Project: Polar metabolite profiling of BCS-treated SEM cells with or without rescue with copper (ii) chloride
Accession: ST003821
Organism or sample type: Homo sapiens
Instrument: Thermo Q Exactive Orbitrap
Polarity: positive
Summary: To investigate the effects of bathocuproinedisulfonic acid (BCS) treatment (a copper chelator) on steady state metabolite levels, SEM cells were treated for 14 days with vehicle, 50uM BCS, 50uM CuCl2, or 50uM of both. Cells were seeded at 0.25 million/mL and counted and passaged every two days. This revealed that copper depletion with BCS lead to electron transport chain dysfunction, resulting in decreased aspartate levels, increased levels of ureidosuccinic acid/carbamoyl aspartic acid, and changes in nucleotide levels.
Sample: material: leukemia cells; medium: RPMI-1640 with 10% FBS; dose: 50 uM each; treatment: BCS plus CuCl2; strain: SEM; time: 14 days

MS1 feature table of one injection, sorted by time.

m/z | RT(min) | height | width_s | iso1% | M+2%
477.367 | 3.62 | 6.5e4 | 12 | - | -
169.049 | 3.65 | 5.2e5 | 22 | - | -
204.123 | 3.65 | 3.5e5 | 44 | - | -
116.071 | 3.65 | 2.6e5 | 20 | - | -
227.102 | 3.65 | 2.2e5 | 26 | - | -
147.080 | 3.65 | 2.1e5 | 101 | - | -
442.911 | 3.65 | 1.8e5 | 32 | - | -
301.089 | 3.65 | 1.5e5 | 75 | - | -
459.992 | 3.65 | 1.5e5 | 34 | - | -
422.976 | 3.65 | 1.4e5 | 35 | - | -
194.085 | 3.65 | 1.3e5 | 42 | - | -
249.185 | 3.65 | 1.2e5 | 93 | - | -
375.091 | 3.65 | 1.2e5 | 13 | - | -
181.122 | 3.65 | 9.7e4 | 16 | - | -
125.096 | 3.65 | 9.5e4 | 9 | - | -
157.086 | 3.65 | 8.5e4 | 16 | - | -
218.102 | 3.65 | 7.8e4 | 7 | - | -
213.087 | 3.67 | 4.4e5 | 29 | - | -
95.060 | 3.67 | 4.0e5 | 18 | - | -
195.076 | 3.67 | 3.1e5 | 19 | - | -
219.057 | 3.67 | 2.6e5 | 42 | - | -
385.048 | 3.67 | 1.9e5 | 15 | - | -
313.175 | 3.67 | 1.7e5 | 22 | - | -
365.206 | 3.67 | 1.2e5 | 88 | - | -
178.986 | 3.67 | 1.2e5 | 7 | - | -
204.086 | 3.67 | 1.2e5 | 32 | - | -
229.082 | 3.67 | 1.1e5 | 66 | - | -
136.076 | 3.67 | 1.1e5 | 28 | - | -
280.162 | 3.67 | 1.0e5 | 81 | - | -
447.050 | 3.67 | 9.5e4 | 45 | - | -
233.175 | 3.67 | 9.4e4 | 87 | - | -
173.081 | 3.67 | 8.3e4 | 9 | - | -
354.082 | 3.67 | 8.0e4 | 10 | - | -
487.004 | 3.70 | 7.1e5 | 53 | 26 | 16
381.019 | 3.70 | 5.3e5 | 25 | - | -
219.174 | 3.70 | 1.1e5 | 121 | - | -
218.074 | 3.70 | 1.1e5 | 26 | - | -
230.175 | 3.70 | 7.8e4 | 48 | - | -
411.943 | 3.72 | 4.8e5 | 69 | - | -
446.018 | 3.72 | 4.2e5 | 63 | - | -
231.097 | 3.72 | 2.3e5 | 31 | - | -
174.076 | 3.72 | 1.7e5 | 26 | - | -
446.036 | 3.72 | 1.6e5 | 16 | - | -
109.076 | 3.72 | 9.3e4 | 22 | - | -
610.180 | 3.72 | 8.6e4 | 16 | - | -
142.123 | 3.72 | 8.4e4 | 19 | - | -
356.278 | 3.72 | 6.6e4 | 7 | - | -
81.045 | 3.75 | 3.0e5 | 13 | - | -
226.074 | 3.75 | 2.1e5 | 25 | - | -
377.144 | 3.75 | 1.2e5 | 17 | - | -
167.034 | 3.75 | 1.1e5 | 106 | - | -
441.431 | 3.75 | 1.1e5 | 9 | - | -
419.112 | 3.75 | 1.0e5 | 38 | - | -
252.105 | 3.75 | 9.2e4 | 20 | - | -
151.021 | 3.75 | 7.6e4 | 7 | - | -
235.154 | 3.75 | 6.9e4 | 20 | - | -
412.935 | 3.77 | 3.9e5 | 68 | 24 | -
111.493 | 3.77 | 2.8e5 | 82 | - | -
216.086 | 3.77 | 2.6e5 | 23 | - | -
369.001 | 3.77 | 1.6e5 | 86 | - | -
447.947 | 3.77 | 1.2e5 | 15 | - | -
328.010 | 3.77 | 1.0e5 | 20 | - | -
441.270 | 3.77 | 8.0e4 | 9 | - | -
125.071 | 3.79 | 8.0e5 | 13 | - | -
428.950 | 3.79 | 3.4e5 | 57 | - | -
447.940 | 3.79 | 1.9e5 | 32 | - | -
450.590 | 3.79 | 1.6e5 | 7 | - | -
311.179 | 3.79 | 1.2e5 | 22 | - | -
132.065 | 3.79 | 1.0e5 | 35 | - | -
90.546 | 3.79 | 7.6e4 | 25 | - | -
174.112 | 3.79 | 6.6e4 | 12 | - | -
345.081 | 3.82 | 1.1e5 | 29 | - | -
201.123 | 3.82 | 7.2e4 | 12 | - | -
175.054 | 3.84 | 1.4e5 | 13 | - | -
441.444 | 3.84 | 1.3e5 | 15 | - | -
242.284 | 3.84 | 1.2e5 | 29 | - | -
159.113 | 3.84 | 6.9e4 | 9 | - | -
256.038 | 3.87 | 8.3e4 | 19 | - | -
178.986 | 3.89 | 1.0e5 | 9 | - | -
537.169 | 3.89 | 7.3e4 | 10 | - | -
154.050 | 3.92 | 1.6e5 | 20 | - | -
294.206 | 3.92 | 6.8e4 | 16 | - | -
237.039 | 3.94 | 2.9e5 | 12 | - | -
272.076 | 3.94 | 1.8e5 | 12 | - | -
446.036 | 3.94 | 1.6e5 | 17 | - | -
169.122 | 3.94 | 9.7e4 | 9 | - | -
256.175 | 3.94 | 9.6e4 | 10 | - | -
172.170 | 3.94 | 9.1e4 | 10 | - | -
254.066 | 3.94 | 7.7e4 | 10 | - | -
90.055 | 3.94 | 6.3e4 | 10 | - | -
449.967 | 3.96 | 8.3e5 | 79 | 23 | -
143.034 | 3.96 | 1.4e5 | 31 | - | -
113.023 | 3.96 | 1.3e5 | 12 | - | -
90.107 | 3.96 | 8.2e4 | 20 | - | -
235.169 | 3.96 | 7.8e4 | 28 | - | -
215.055 | 3.99 | 1.7e5 | 17 | - | -
522.252 | 3.99 | 8.6e4 | 9 | - | -
234.091 | 3.99 | 8.0e4 | 66 | - | -
272.185 | 3.99 | 7.6e4 | 13 | - | -
450.579 | 4.01 | 1.2e5 | 13 | - | -
459.974 | 4.01 | 9.0e4 | 9 | - | -
181.122 | 4.01 | 8.9e4 | 31 | - | -
168.138 | 4.01 | 8.8e4 | 83 | - | -
144.102 | 4.01 | 7.3e4 | 17 | - | -
126.091 | 4.01 | 6.2e4 | 12 | - | -
176.092 | 4.04 | 2.5e5 | 20 | - | -
338.156 | 4.04 | 9.0e4 | 10 | - | -
119.085 | 4.04 | 8.1e4 | 19 | - | -
169.097 | 4.04 | 7.6e4 | 13 | - | -
285.107 | 4.04 | 6.4e4 | 15 | - | -
150.112 | 4.06 | 2.0e5 | 15 | - | -
226.159 | 4.06 | 1.0e5 | 26 | - | -
90.547 | 4.06 | 1.0e5 | 26 | - | -
293.175 | 4.06 | 7.7e4 | 15 | - | -
491.982 | 4.09 | 7.4e5 | 143 | - | -
312.125 | 4.09 | 1.0e5 | 70 | - | -
125.096 | 4.09 | 8.0e4 | 66 | - | -
174.112 | 4.09 | 7.8e4 | 12 | - | -
213.094 | 4.09 | 7.6e4 | 6 | - | -
112.039 | 4.11 | 7.8e5 | 13 | - | -
158.190 | 4.11 | 2.1e5 | 19 | - | -
441.438 | 4.11 | 1.6e5 | 23 | - | -
844.941 | 4.11 | 1.4e5 | 41 | - | -
121.028 | 4.11 | 9.8e4 | 39 | - | -
279.093 | 4.11 | 8.9e4 | 42 | - | -
90.218 | 4.11 | 7.9e4 | 28 | - | -
295.210 | 4.11 | 7.6e4 | 16 | - | -
569.171 | 4.13 | 1.7e5 | 115 | - | -
363.106 | 4.13 | 1.6e5 | 16 | - | -
450.586 | 4.13 | 1.4e5 | 23 | - | -
257.113 | 4.13 | 9.9e4 | 23 | - | -
87.104 | 4.13 | 9.1e4 | 10 | - | -
197.044 | 4.13 | 7.5e4 | 34 | - | -
98.984 | 4.13 | 7.4e4 | 31 | - | -
446.002 | 4.16 | 7.6e5 | 76 | - | -
414.027 | 4.16 | 4.9e5 | 19 | - | -
285.072 | 4.16 | 7.3e4 | 19 | - | -
169.122 | 4.16 | 7.1e4 | 48 | - | -
449.980 | 4.18 | 3.4e5 | 55 | - | -
419.111 | 4.18 | 1.1e5 | 22 | - | -
493.981 | 4.18 | 1.0e5 | 22 | - | -
151.112 | 4.18 | 9.6e4 | 48 | - | -
172.097 | 4.18 | 9.4e4 | 63 | - | -
191.068 | 4.18 | 7.7e4 | 13 | - | -
198.113 | 4.18 | 7.4e4 | 13 | - | -
143.027 | 4.21 | 2.6e5 | 10 | - | -
258.080 | 4.21 | 2.6e5 | 42 | - | -
161.038 | 4.21 | 2.0e5 | 12 | - | -
260.076 | 4.21 | 1.5e5 | 47 | - | -
198.149 | 4.21 | 7.8e4 | 22 | - | -
133.101 | 4.21 | 6.6e4 | 13 | - | -
202.107 | 4.23 | 3.1e5 | 84 | - | -
335.105 | 4.23 | 2.2e5 | 13 | - | -
90.108 | 4.23 | 1.9e5 | 19 | - | -
418.126 | 4.23 | 1.5e5 | 26 | - | -
158.100 | 4.23 | 1.4e5 | 35 | - | -
149.117 | 4.23 | 1.2e5 | 136 | - | -
252.997 | 4.23 | 1.0e5 | 23 | - | -
199.071 | 4.23 | 8.9e4 | 35 | - | -
327.077 | 4.23 | 8.8e4 | 38 | - | -
257.149 | 4.23 | 8.7e4 | 17 | - | -
197.129 | 4.23 | 8.1e4 | 23 | - | -
93.549 | 4.23 | 7.2e4 | 19 | - | -
162.076 | 4.26 | 4.1e5 | 29 | - | -
244.053 | 4.26 | 2.0e5 | 22 | - | -
441.059 | 4.26 | 1.6e5 | 12 | - | -
169.061 | 4.26 | 9.9e4 | 13 | - | -
484.255 | 4.28 | 9.3e4 | 34 | - | -
403.303 | 4.28 | 9.0e4 | 38 | - | -
197.154 | 4.28 | 7.7e4 | 15 | - | -
164.082 | 4.30 | 1.7e5 | 10 | - | -
114.055 | 4.30 | 8.7e4 | 17 | - | -
254.121 | 4.30 | 6.7e4 | 13 | - | -
267.061 | 4.30 | 6.4e4 | 12 | - | -
335.006 | 4.33 | 2.5e5 | 10 | - | -
446.027 | 4.33 | 1.5e5 | 22 | - | -
337.002 | 4.33 | 8.8e4 | 9 | - | -
107.386 | 4.33 | 7.0e4 | 16 | - | -
90.108 | 4.35 | 2.1e5 | 7 | - | -
290.123 | 4.35 | 1.6e5 | 23 | - | -
350.156 | 4.35 | 1.4e5 | 32 | - | -
234.149 | 4.35 | 1.1e5 | 41 | - | -
245.077 | 4.35 | 7.3e4 | 23 | - | -
122.060 | 4.35 | 6.3e4 | 23 | - | -
187.071 | 4.38 | 1.5e5 | 13 | - | -
172.169 | 4.38 | 1.1e5 | 32 | - | -
313.118 | 4.38 | 7.2e4 | 12 | - | -
213.094 | 4.38 | 6.7e4 | 7 | - | -
88.076 | 4.40 | 5.3e5 | 38 | - | -
143.084 | 4.40 | 1.9e5 | 16 | - | -
194.052 | 4.40 | 8.6e4 | 23 | - | -
79.021 | 4.40 | 8.2e4 | 74 | - | -
125.071 | 4.42 | 7.8e5 | 25 | - | -
136.062 | 4.42 | 3.0e5 | 17 | - | -
200.055 | 4.42 | 1.3e5 | 54 | - | -
144.079 | 4.42 | 1.1e5 | 20 | - | -
222.122 | 4.42 | 9.7e4 | 15 | - | -
261.242 | 4.42 | 9.6e4 | 19 | - | -
128.107 | 4.42 | 9.3e4 | 9 | - | -
843.939 | 4.45 | 3.9e5 | 67 | - | -
